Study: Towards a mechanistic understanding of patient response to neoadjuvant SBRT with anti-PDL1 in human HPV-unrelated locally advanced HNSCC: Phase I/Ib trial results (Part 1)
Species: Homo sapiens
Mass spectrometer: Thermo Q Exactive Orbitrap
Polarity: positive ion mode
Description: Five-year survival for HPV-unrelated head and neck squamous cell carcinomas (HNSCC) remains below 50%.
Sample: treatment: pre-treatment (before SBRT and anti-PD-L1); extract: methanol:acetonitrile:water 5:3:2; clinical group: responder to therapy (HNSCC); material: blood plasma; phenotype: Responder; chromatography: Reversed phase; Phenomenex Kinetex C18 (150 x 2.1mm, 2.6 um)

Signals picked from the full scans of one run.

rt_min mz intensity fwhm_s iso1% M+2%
1.24 171.034 7.9e4 34 - -
1.24 70.013 6.7e4 45 - -
1.24 131.049 5.1e4 22 - -
1.24 91.028 4.2e4 35 - -
1.24 102.971 4.0e4 33 - -
1.24 199.029 6.6e4 20 - -
1.24 179.107 3.8e4 14 - -
1.24 149.940 3.3e4 6 - -
1.24 180.990 3.2e4 23 - -
1.24 182.058 3.1e4 7 - -
1.24 263.149 3.1e4 8 - -
1.24 188.092 3.1e4 14 - -
1.24 107.050 2.9e4 3 - -
1.25 143.040 2.5e5 35 - -
1.25 141.959 2.4e5 36 - -
1.25 346.009 2.0e5 38 - -
1.25 148.018 2.0e5 36 - -
1.25 159.969 2.0e5 36 - -
1.25 79.019 1.8e5 37 - -
1.25 130.008 1.8e5 36 - -
1.25 200.972 1.6e5 30 - -
1.25 131.974 1.5e5 36 - -
1.25 123.041 1.3e5 27 - -
1.25 88.024 1.3e5 32 - -
1.25 223.988 9.4e4 27 - -
1.25 139.988 7.7e4 33 - -
1.25 656.226 6.5e4 23 57 -
1.25 111.520 6.3e4 22 - -
1.25 230.070 6.3e4 9 - -
1.25 126.972 5.7e4 36 - -
1.25 185.023 4.7e4 34 - -
1.25 189.043 4.7e4 19 - -
1.25 240.180 4.5e4 36 - -
1.25 435.170 4.1e4 13 - -
1.25 150.027 3.9e4 20 - -
1.25 174.953 3.7e4 17 - -
1.25 332.206 3.7e4 23 - -
1.25 162.112 3.4e4 8 - -
1.25 197.117 3.4e4 4 - -
1.25 152.995 3.4e4 10 - -
1.25 684.202 3.3e4 7 - -
1.25 215.164 3.2e4 6 - -
1.25 315.080 3.2e4 7 - -
1.25 125.024 3.1e4 10 - -
1.25 205.016 2.9e4 3 - -
1.25 193.122 2.6e4 1 - -
1.26 126.103 6.5e4 34 - -
1.26 110.522 4.5e4 26 - -
1.26 122.055 3.6e4 15 - -
1.26 109.076 2.6e4 4 - -
1.27 185.983 4.9e4 21 - -
1.27 110.009 3.3e4 18 - -
1.27 197.006 3.2e4 4 - -
1.27 141.983 3.1e4 15 - -
1.27 253.216 2.7e4 5 - -
1.27 121.084 2.0e5 21 - -
1.27 172.977 8.7e4 36 - -
1.27 186.981 3.9e4 27 - -
1.27 212.092 3.3e4 6 - -
1.28 176.013 1.2e5 39 - -
1.28 128.019 9.9e4 30 - -
1.28 151.112 4.5e4 56 - -
1.28 168.055 2.8e4 3 - -
1.29 140.071 8.2e4 12 - -
1.29 115.964 5.3e4 43 - -
1.29 130.966 3.0e4 7 - -
1.29 187.071 3.0e4 10 - -
1.29 128.082 2.5e4 3 - -
1.29 133.101 2.5e4 3 - -
1.29 667.176 3.1e4 11 - -
1.31 146.060 2.8e4 3 - -
1.32 137.071 2.9e4 4 - -
1.33 82.538 1.4e5 38 - -
1.33 87.092 7.4e4 35 - -
1.33 73.066 3.8e4 43 - -
1.33 126.066 3.7e4 39 - -
1.33 208.039 3.4e4 7 - -
1.33 202.029 3.0e4 5 - -
1.33 118.032 2.8e4 3 - -
1.33 111.969 2.6e4 5 - -
1.33 163.112 2.6e4 7 - -
1.33 198.112 2.4e4 4 - -
1.34 219.123 1.8e5 63 - -
1.34 127.075 7.8e4 3 - -
1.34 181.122 5.3e4 54 - -
1.34 162.007 3.6e4 7 - -
1.34 269.247 3.0e4 5 - -
1.34 174.953 2.9e4 5 - -
1.34 89.072 2.9e4 7 - -
1.34 120.066 2.8e4 5 - -
1.34 110.072 2.6e4 4 - -
1.34 779.855 2.5e5 24 26 -
1.34 70.074 3.4e4 12 - -
1.34 520.138 3.4e4 12 - -
1.34 81.034 3.3e4 21 - -
1.35 510.862 8.5e4 22 - -
1.35 112.087 3.4e4 18 - -
1.35 357.066 3.2e4 4 - -
1.35 205.016 3.1e4 3 - -
1.37 198.097 4.0e4 46 - -
1.37 227.022 2.7e4 3 - -
1.38 154.967 3.3e4 3 - -
1.38 211.133 2.9e4 3 - -
1.39 165.091 3.8e4 10 - -
1.39 150.091 3.7e4 11 - -
1.39 141.983 2.8e4 4 - -
1.40 99.056 1.6e5 65 - -
1.40 73.029 3.9e4 31 - -
1.40 187.133 3.8e4 29 - -
1.40 207.054 2.8e4 8 - -
1.40 99.532 3.2e5 39 - -
1.40 205.086 9.5e4 53 - -
1.40 658.740 7.9e4 9 - -
1.40 97.992 6.7e4 30 - -
1.40 201.148 3.4e4 25 - -
1.40 215.164 3.2e4 4 - -
1.40 263.149 2.5e4 5 - -
1.41 128.107 1.4e5 26 - -
1.41 197.005 4.4e4 10 - -
1.41 171.065 3.8e4 46 - -
1.41 110.072 2.8e4 4 - -
1.41 133.101 2.3e4 3 - -
1.41 150.027 3.7e4 8 - -
1.41 217.106 3.1e4 6 - -
1.42 466.128 3.1e4 7 - -
1.42 220.118 3.1e4 11 - -
1.43 447.117 5.3e4 9 - -
1.43 539.145 3.4e4 9 - -
1.43 667.175 3.2e4 3 - -
1.43 101.080 3.0e4 3 - -
1.43 179.107 2.5e4 3 - -
1.44 99.045 3.0e5 67 - -
1.44 332.119 1.5e5 22 - -
1.44 139.982 1.3e5 36 - -
1.44 255.232 1.3e5 67 - -
1.44 173.117 6.9e4 63 - -
1.44 192.050 4.7e4 18 - -
1.44 374.098 4.2e4 21 - -
1.44 190.107 3.8e4 15 - -
1.44 81.034 3.7e4 11 - -
1.44 174.076 3.7e4 9 - -
1.44 166.050 3.5e4 34 - -
1.44 167.047 3.3e4 3 - -
1.44 121.065 3.3e4 4 - -
1.44 152.082 3.3e4 4 - -
1.44 115.087 3.0e4 2 - -
1.44 146.060 3.0e4 3 - -
1.44 253.216 2.9e4 9 - -
1.44 80.025 2.9e4 3 - -
1.44 447.099 2.6e4 2 - -
1.44 155.975 2.6e4 3 - -
1.44 73.533 3.0e4 8 - -
1.46 130.966 3.6e4 8 - -
1.46 173.081 2.7e4 3 - -
1.47 140.070 8.4e4 6 - -
1.47 224.067 7.4e4 34 - -
1.47 197.153 4.8e4 51 - -
1.47 150.091 3.3e4 5 - -
1.47 162.998 2.8e4 5 - -
1.47 99.513 6.2e4 13 - -
1.47 613.164 2.7e4 2 - -
1.49 159.065 3.9e4 33 - -
1.49 281.247 3.5e4 5 - -
1.49 217.107 2.9e4 2 - -
1.49 190.107 2.5e4 2 - -
1.50 506.910 8.8e4 13 - -
1.50 315.092 1.5e5 22 - -
1.50 299.079 8.4e4 59 - -
1.50 557.174 6.5e4 23 - -
1.50 657.817 4.5e4 5 - -
1.50 203.091 3.2e4 3 - -
1.50 133.101 2.7e4 2 - -
1.51 167.055 2.7e5 56 - -
1.51 480.157 2.1e5 22 - -
1.51 390.111 1.4e5 21 - -
1.51 298.081 1.3e5 23 - -
1.51 356.383 1.2e5 14 - -
1.51 714.702 1.2e5 15 - -
1.51 227.200 1.0e5 62 - -
1.51 704.212 7.2e4 17 47 -
1.51 674.757 5.5e4 16 - -
1.51 682.750 4.6e4 18 - -
1.51 359.028 4.3e4 12 - -
1.51 197.117 4.2e4 21 - -
1.51 159.101 3.9e4 30 - -
1.51 702.749 3.7e4 14 - -
1.51 333.119 3.5e4 10 - -
1.51 118.058 3.0e4 2 - -
1.51 141.983 2.9e4 2 - -
1.51 539.146 2.9e4 8 - -
1.51 332.206 2.8e4 7 - -
1.51 716.738 2.5e4 2 - -
1.51 140.070 7.3e4 2 - -
1.51 213.148 4.7e4 40 - -
1.51 157.083 4.3e4 14 - -
1.51 127.058 3.7e4 18 - -
1.51 731.854 3.0e4 4 - -
1.51 110.072 2.9e4 3 - -
1.51 193.122 2.8e4 3 - -
1.52 110.522 4.7e4 5 - -
1.52 186.981 3.3e4 6 - -
1.52 109.076 3.0e4 5 - -
1.52 101.035 2.9e4 8 - -
1.52 198.112 2.8e4 2 - -
1.53 156.042 4.9e4 10 - -
1.53 154.123 3.9e4 44 - -
1.53 215.164 3.4e4 13 - -
1.53 269.247 3.3e4 4 - -
1.53 264.180 2.6e4 1 - -
1.53 698.728 1.6e5 17 - -
1.53 702.213 1.3e5 32 - -
1.53 213.185 7.5e4 61 - -
1.53 357.066 4.8e4 17 - -
1.53 362.983 4.8e4 24 - -
1.53 703.824 4.3e4 13 - -
1.53 109.065 3.9e4 30 - -
1.53 221.117 3.5e4 11 - -
1.53 200.092 3.4e4 15 - -
1.53 100.048 3.2e4 2 - -
1.54 279.159 3.1e5 68 - -
1.54 712.752 8.0e4 17 - -
1.54 406.138 6.3e4 18 - -
1.54 233.138 5.9e4 56 - -
1.54 482.153 5.2e4 21 - -
1.54 739.755 4.6e4 16 - -
1.54 684.201 4.4e4 23 - -
1.54 182.058 3.5e4 5 - -
1.54 75.045 2.9e4 5 - -
1.54 165.066 2.7e4 3 - -
1.54 464.131 1.6e5 30 - -
1.54 188.092 3.6e4 11 - -
1.54 186.112 3.1e4 7 - -
1.54 632.191 2.9e4 5 - -
1.54 109.023 2.8e4 3 - -
1.54 113.096 2.6e4 2 - -
1.54 128.082 2.5e4 2 - -
1.55 140.070 9.3e4 3 - -
1.55 129.091 2.9e4 9 - -
1.56 95.044 4.7e4 9 - -
1.56 155.081 3.3e4 11 - -
1.56 115.087 3.1e4 4 - -
1.56 188.128 3.8e4 10 - -
1.56 165.091 3.3e4 8 - -
1.57 555.176 2.7e5 68 - -
1.57 481.157 8.7e4 23 - -
1.57 271.226 8.2e4 66 - -
1.57 201.076 6.2e4 20 - -
1.57 280.175 3.9e4 2 - -
1.57 521.137 3.7e4 5 - -
1.57 212.092 3.7e4 13 - -
1.57 241.179 3.5e4 19 - -
1.57 168.055 3.4e4 14 - -
1.57 266.138 3.3e4 2 - -
1.57 162.112 3.1e4 5 - -
1.57 150.027 3.1e4 9 - -
1.57 227.022 3.0e4 8 - -
1.57 447.098 3.0e4 6 - -
1.57 165.055 2.6e4 5 - -
1.58 157.085 4.9e4 4 - -
1.58 220.118 3.6e4 6 - -
1.58 179.091 3.3e4 5 - -
1.58 137.071 2.8e4 9 - -
1.58 163.112 2.5e4 3 - -
1.59 380.010 5.9e4 16 - -
1.59 241.074 4.3e4 19 - -
1.59 125.023 3.6e4 13 - -
1.59 429.088 3.4e4 3 - -
1.59 613.164 3.1e4 4 - -
1.59 521.117 2.9e4 3 - -
1.59 176.070 2.6e4 3 - -
1.59 705.211 3.6e4 5 - -
1.59 611.167 3.2e4 3 - -
1.60 235.071 6.2e4 15 - -
1.60 148.977 5.3e4 33 - -
1.60 536.164 4.7e4 30 - -
1.60 347.378 4.7e4 15 - -
1.60 135.117 3.7e4 7 - -
1.60 264.180 3.1e4 2 - -
1.60 173.081 3.0e4 7 - -
1.60 91.028 2.7e4 5 - -
1.60 611.186 2.3e4 3 - -
1.61 117.091 6.7e4 23 - -
1.61 128.062 6.0e4 61 - -
1.61 110.072 2.8e4 3 - -
1.61 193.122 2.6e4 6 - -
1.62 640.799 1.3e5 3 - -
1.62 171.993 8.0e4 15 - -
1.62 364.370 5.5e4 14 - -
1.62 157.085 4.8e4 6 - -
1.62 669.702 4.1e4 11 - -
1.62 762.179 4.0e4 16 - -
1.62 112.087 3.4e4 6 - -
1.62 205.107 3.1e4 6 - -
1.62 115.087 3.1e4 5 - -
1.62 253.216 2.7e4 2 - -
1.62 623.017 8.9e4 3 - -
1.62 640.772 8.3e4 3 - -
1.62 631.368 3.5e4 4 - -
1.62 716.701 3.2e4 4 - -
1.62 674.712 2.5e4 3 - -
1.63 622.987 7.8e4 2 - -
1.63 109.029 4.2e4 49 - -
1.63 107.086 2.6e4 3 - -
1.63 152.082 2.6e4 5 - -
1.63 203.091 3.4e4 6 - -
1.64 158.961 2.6e5 31 - -
1.64 186.956 1.1e5 9 - -
1.64 176.972 9.0e4 22 - -
1.64 731.703 7.9e4 9 - -
1.64 128.951 7.8e4 5 - -
1.64 114.972 6.1e4 7 - -
1.64 182.057 4.0e4 5 - -
1.64 539.146 3.4e4 4 - -
1.64 204.123 3.3e4 1 - -
1.64 81.034 3.2e4 5 - -
1.64 94.066 3.0e4 7 - -
1.64 169.977 4.9e4 9 - -
1.64 263.149 3.6e4 12 - -
1.64 241.179 3.1e4 2 - -
1.64 466.128 2.3e4 2 - -
1.65 722.707 3.0e4 3 - -
1.65 376.380 2.6e4 2 - -
1.66 489.883 5.9e4 13 - -
1.66 182.092 3.4e4 23 - -
1.66 126.066 3.1e4 5 - -
1.66 654.731 4.9e4 3 - -
1.66 227.982 4.9e4 7 - -
1.66 266.138 3.1e4 6 - -
1.66 117.074 2.5e4 6 - -
1.66 87.056 2.3e4 4 - -
1.67 111.541 2.6e4 3 - -
1.67 292.912 4.1e4 8 - -
1.68 194.117 7.9e4 3 - -
1.68 133.050 4.6e4 45 - -
1.68 520.138 4.4e4 17 - -
1.68 152.128 4.1e4 11 - -
1.68 179.106 3.8e4 3 - -
1.68 121.101 3.6e4 11 - -
1.68 129.102 2.8e4 2 - -
1.68 269.247 2.7e4 5 - -
1.68 147.056 2.2e5 3 - -
1.68 759.696 7.9e4 6 - -
1.68 360.404 5.1e4 3 - -
1.68 213.148 5.0e4 2 - -
1.68 163.112 3.8e4 3 - -
1.68 218.138 3.7e4 12 - -
1.68 210.112 3.6e4 3 - -
1.68 373.079 3.0e4 5 - -
1.68 190.107 2.7e4 5 - -
1.69 251.185 2.3e4 3 - -
1.69 622.991 1.7e5 3 - -
1.69 687.864 1.4e5 4 - -
1.69 429.089 2.9e4 2 - -
1.69 150.091 2.7e4 2 - -
1.69 172.169 2.5e4 4 - -
1.69 227.164 2.3e4 2 - -
1.70 539.866 2.7e5 3 - -
1.70 633.752 2.1e5 4 - -
1.70 623.405 1.9e5 2 - -
1.70 606.319 1.7e5 1 - -
1.70 631.372 1.3e5 3 - -
1.70 522.839 1.3e5 1 - -
1.70 155.800 1.1e5 2 - -
1.70 243.099 1.0e5 2 - -
1.70 116.053 8.5e4 6 - -
1.70 357.155 7.5e4 2 - -
1.70 155.796 7.0e4 3 - -
1.70 232.154 6.6e4 4 - -
1.70 614.366 6.1e4 2 - -
1.70 202.107 5.0e4 45 - -
1.70 120.066 4.5e4 3 - -
1.70 188.091 4.5e4 3 - -
1.70 187.071 4.2e4 3 - -
1.70 130.123 3.8e4 21 - -
1.70 235.133 3.1e4 3 - -
1.70 126.046 2.8e4 6 - -
1.70 146.117 1.6e5 4 - -
1.70 194.081 4.8e4 3 - -
1.70 124.059 3.9e4 47 - -
1.70 211.169 3.9e4 10 - -
1.71 85.029 1.2e5 6 - -
1.71 125.043 3.4e4 5 - -
1.72 147.056 2.0e5 5 - -
1.72 634.789 1.4e5 2 - -
1.72 403.853 8.4e4 3 - -
1.72 615.192 8.4e4 1 - -
1.72 596.766 7.8e4 2 - -
1.72 569.777 7.4e4 3 - -
1.72 445.862 7.4e4 3 - -
1.72 192.053 6.2e4 3 - -
1.72 195.101 5.9e4 8 - -
1.72 69.560 4.8e4 2 - -
1.72 174.076 4.6e4 4 - -
1.72 468.853 4.1e4 3 - -
1.72 185.128 3.2e5 2 - -
1.72 401.993 2.3e5 2 - -
1.72 646.800 1.5e5 3 - -
1.72 444.857 1.0e5 4 - -
1.72 317.950 9.8e4 3 - -
1.72 519.138 9.7e4 35 - -
